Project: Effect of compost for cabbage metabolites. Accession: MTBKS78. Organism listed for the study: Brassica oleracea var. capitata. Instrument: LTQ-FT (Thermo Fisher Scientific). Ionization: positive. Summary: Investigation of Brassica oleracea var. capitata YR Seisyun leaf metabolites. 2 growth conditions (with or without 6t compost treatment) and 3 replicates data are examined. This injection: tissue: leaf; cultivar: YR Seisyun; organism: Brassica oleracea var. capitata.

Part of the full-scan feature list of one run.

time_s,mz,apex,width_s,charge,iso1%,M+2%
6,304.642,4.1e4,6,-,-,-
6,810.339,2.7e4,8,-,-,-
17,312.998,1.7e4,8,-,-,-
17,405.450,1.4e4,7,-,-,-
18,269.948,1.0e4,13,-,-,-
18,153.998,8.5e3,13,-,-,-
18,818.371,8.5e3,8,-,-,-
19,235.183,2.3e4,8,-,-,-
19,307.989,9.2e3,12,-,-,-
24,1115.054,3.8e4,13,2,87,-
24,609.238,3.6e4,21,1,20,-
24,1360.760,3.3e4,13,2,179,-
24,405.210,2.3e4,16,-,-,-
24,1101.632,2.0e4,20,-,-,-
24,405.201,1.7e4,13,2,25,-
24,405.460,1.5e4,21,-,-,-
24,657.265,1.4e4,12,-,-,-
24,1101.768,1.3e4,13,1,53,-
24,609.314,1.2e4,9,-,-,-
24,609.230,1.2e4,23,-,-,-
24,203.096,1.0e4,10,-,-,-
24,550.837,7.9e3,10,-,-,-
26,625.276,4.3e4,13,1,25,-
26,235.176,4.2e4,27,-,-,-
26,304.634,3.6e4,7,2,19,-
26,311.992,3.1e4,7,-,-,-
26,405.196,3.0e4,7,2,31,-
26,405.447,3.0e4,7,-,-,-
26,612.289,2.5e4,7,-,-,-
26,641.271,2.5e4,10,-,-,-
26,405.207,2.3e4,7,-,-,-
26,1104.707,2.2e4,7,-,-,-
26,834.408,2.1e4,9,-,-,-
26,304.636,2.0e4,13,2,35,-
26,570.325,1.8e4,10,-,-,-
26,818.898,1.8e4,8,2,54,-
26,304.646,1.8e4,13,-,-,-
26,269.948,1.8e4,7,-,-,-
26,610.306,1.7e4,9,-,-,-
26,551.352,1.7e4,12,-,-,-
